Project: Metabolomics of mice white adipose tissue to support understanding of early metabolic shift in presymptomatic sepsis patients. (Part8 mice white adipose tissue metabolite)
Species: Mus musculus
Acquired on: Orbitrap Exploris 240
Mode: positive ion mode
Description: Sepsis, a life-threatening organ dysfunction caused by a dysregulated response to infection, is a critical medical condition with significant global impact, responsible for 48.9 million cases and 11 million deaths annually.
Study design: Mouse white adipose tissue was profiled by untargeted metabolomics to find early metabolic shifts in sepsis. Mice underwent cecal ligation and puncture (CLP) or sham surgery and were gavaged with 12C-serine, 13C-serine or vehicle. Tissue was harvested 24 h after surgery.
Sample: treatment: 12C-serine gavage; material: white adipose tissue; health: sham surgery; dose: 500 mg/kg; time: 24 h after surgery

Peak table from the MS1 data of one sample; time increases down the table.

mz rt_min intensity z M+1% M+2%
313.310 13.62 7.4e4 - - -
703.214 13.62 7.0e4 - - -
348.311 13.62 6.8e4 - - -
336.326 13.62 6.3e4 - - -
380.337 13.62 6.2e4 - - -
150.113 13.62 5.8e4 - - -
268.227 13.62 5.7e4 - - -
246.178 13.63 7.5e4 - - -
684.203 13.63 6.8e4 - - -
331.889 13.63 6.7e4 - - -
549.507 13.63 6.3e4 - - -
508.457 13.63 6.2e4 - - -
67.054 13.63 5.9e4 - - -
719.703 13.64 9.2e4 - - -
230.183 13.64 7.2e4 - - -
439.379 13.64 7.2e4 - - -
97.101 13.64 6.6e4 - - -
121.954 13.64 6.3e4 - - -
141.001 13.64 6.2e4 - - -
394.352 13.64 6.0e4 - - -
700.260 13.64 5.8e4 - - -
716.552 13.65 8.5e4 - - -
522.753 13.65 6.2e4 - - -
111.044 13.65 5.6e4 - - -
702.213 13.66 1.1e5 - - -
601.374 13.66 7.0e4 - - -
207.159 13.66 6.9e4 - - -
158.118 13.66 6.1e4 - - -
376.819 13.66 6.0e4 - - -
245.051 13.66 5.5e4 - - -
216.085 13.66 5.5e4 - - -
308.280 13.67 6.5e4 - - -
154.123 13.67 6.4e4 - - -
367.376 13.67 6.3e4 - - -
579.361 13.68 7.4e4 - - -
337.932 13.68 7.0e4 - - -
135.102 13.68 6.5e4 - - -
701.410 13.68 6.5e4 - - -
288.290 13.68 5.5e4 - - -
237.185 13.69 9.1e4 - - -
230.890 13.69 7.1e4 - - -
172.170 13.69 7.0e4 - - -
402.358 13.69 7.0e4 - - -
184.133 13.69 6.7e4 - - -
218.212 13.69 6.4e4 - - -
480.390 13.70 1.0e5 - - -
619.527 13.70 7.1e4 - - -
163.075 13.70 6.8e4 - - -
87.084 13.71 2.2e5 - - -
672.525 13.71 1.1e5 - - -
609.881 13.71 7.1e4 - - -
513.416 13.71 6.7e4 - - -
73.969 13.71 6.3e4 - - -
565.855 13.72 7.2e4 - - -
388.355 13.72 5.9e4 - - -
366.373 13.74 2.6e5 - - -
477.301 13.74 9.4e4 - - -
491.309 13.74 8.8e4 - - -
270.279 13.74 7.4e4 - - -
319.284 13.74 6.6e4 - - -
229.143 13.74 6.0e4 - - -
114.055 13.75 6.2e4 - - -
629.503 13.75 5.5e4 - - -
297.242 13.76 6.5e4 - - -
343.296 13.76 6.5e4 - - -
142.123 13.76 6.2e4 - - -
376.819 13.76 5.8e4 - - -
233.175 13.77 7.6e4 - - -
175.036 13.77 7.1e4 - - -
518.812 13.77 6.6e4 - - -
355.287 13.77 6.4e4 - - -
543.842 13.78 9.0e4 - - -
384.838 13.78 6.7e4 - - -
628.499 13.79 1.6e5 - - -
131.070 13.79 8.0e4 - - -
587.868 13.79 7.2e4 - - -
469.329 13.79 5.9e4 - - -
156.102 13.79 5.5e4 - - -
121.954 13.79 5.3e4 - - -
521.829 13.80 7.7e4 - - -
533.340 13.80 7.0e4 - - -
350.326 13.80 6.5e4 - - -
96.044 13.80 5.6e4 - - -
503.799 13.81 8.0e4 - - -
573.358 13.81 7.6e4 - - -
379.282 13.81 7.5e4 - - -
181.987 13.81 6.6e4 - - -
464.431 13.81 6.4e4 - - -
340.394 13.82 1.2e5 - - -
422.311 13.82 7.9e4 - - -
85.101 13.82 7.6e4 - - -
564.359 13.82 7.4e4 - - -
183.174 13.82 6.8e4 - - -
568.442 13.82 6.6e4 - - -
199.133 13.82 6.5e4 - - -
67.054 13.82 6.5e4 - - -
246.243 13.82 6.3e4 - - -
804.490 13.82 5.7e4 - - -
593.442 13.82 5.6e4 - - -
253.143 13.83 7.5e4 - - -
431.778 13.83 7.3e4 - - -
97.101 13.83 5.4e4 - - -
369.384 13.83 5.3e4 - - -
566.570 13.85 6.7e4 - - -
584.473 13.86 2.2e5 1 31 -
471.795 13.86 8.3e4 - - -
175.036 13.86 5.5e4 - - -
532.710 13.87 6.7e4 - - -
135.969 13.87 6.2e4 - - -
347.125 13.87 5.3e4 - - -
337.932 13.88 8.7e4 - - -
197.154 13.88 8.1e4 - - -
448.350 13.88 7.6e4 - - -
109.065 13.88 7.6e4 - - -
631.393 13.88 7.4e4 - - -
365.303 13.88 6.7e4 - - -
434.852 13.88 5.2e4 - - -
229.143 13.89 7.2e4 - - -
326.147 13.89 6.9e4 - - -
207.174 13.89 6.8e4 - - -
245.051 13.89 6.4e4 - - -
253.946 13.89 6.3e4 - - -
119.086 13.89 5.9e4 - - -
540.447 13.90 2.6e5 1 37 -
469.296 13.90 7.3e4 - - -
269.211 13.90 5.9e4 - - -
159.946 13.90 5.6e4 - - -
308.295 13.92 1.1e5 - - -
533.340 13.92 6.0e4 - - -
359.243 13.93 8.0e4 - - -
215.126 13.93 6.5e4 - - -
97.101 13.93 5.9e4 - - -
760.585 13.94 7.1e4 - - -
481.891 13.94 6.2e4 - - -
521.829 13.96 8.0e4 - - -
524.416 13.96 7.4e4 - - -
612.468 13.96 6.7e4 - - -
332.290 13.96 6.0e4 - - -
133.959 13.96 5.4e4 - - -
177.956 13.97 7.2e4 - - -
125.032 13.97 7.1e4 - - -
348.311 13.97 6.0e4 - - -
73.969 13.97 5.9e4 - - -
282.204 13.97 5.7e4 - - -
304.942 13.97 5.6e4 - - -
650.307 13.98 9.8e4 - - -
127.112 13.98 7.2e4 - - -
380.337 13.98 6.6e4 - - -
380.301 13.98 5.8e4 - - -
343.296 13.98 5.7e4 - - -
496.421 13.99 2.8e5 1 27 -
187.133 13.99 7.9e4 - - -
543.842 13.99 7.6e4 - - -
434.852 13.99 7.3e4 - - -
88.039 13.99 5.8e4 - - -
152.969 14.00 6.2e4 - - -
237.148 14.00 5.8e4 - - -
655.262 14.01 1.7e5 - - -
521.773 14.01 8.2e4 - - -
716.437 14.01 5.8e4 - - -
155.047 14.01 5.7e4 - - -
219.138 14.01 5.3e4 - - -
200.164 14.01 5.3e4 - - -
359.352 14.02 6.7e4 - - -
150.112 14.02 6.5e4 - - -
804.489 14.02 6.3e4 - - -
225.111 14.02 6.0e4 - - -
104.071 14.02 6.0e4 - - -
453.397 14.02 5.9e4 - - -
269.174 14.02 5.3e4 - - -
682.598 14.03 7.3e4 - - -
491.810 14.03 6.0e4 - - -
654.259 14.04 5.6e5 - - -
297.242 14.04 5.4e4 - - -
452.394 14.05 2.4e5 - - -
512.416 14.05 7.4e4 - - -
192.008 14.05 6.1e4 - - -
309.241 14.05 5.4e4 - - -
303.289 14.06 2.8e5 - - -
369.384 14.06 6.6e4 - - -
391.342 14.08 8.5e4 - - -
320.316 14.08 7.2e4 - - -
268.227 14.08 6.6e4 - - -
649.303 14.09 3.4e5 - - -
408.368 14.09 1.9e5 - - -
631.392 14.09 9.7e4 - - -
565.855 14.09 6.8e4 - - -
573.358 14.10 7.3e4 - - -
158.118 14.10 6.4e4 - - -
364.343 14.11 1.5e5 - - -
315.253 14.11 5.8e4 - - -
518.369 14.12 1.1e5 - - -
671.236 14.12 8.3e4 - - -
568.442 14.12 7.7e4 - - -
143.107 14.12 7.2e4 - - -
87.078 14.13 4.2e5 - - -
632.277 14.13 2.5e5 1 31 -
402.358 14.13 6.3e4 - - -
297.279 14.14 1.7e5 - - -
347.316 14.14 1.6e5 - - -
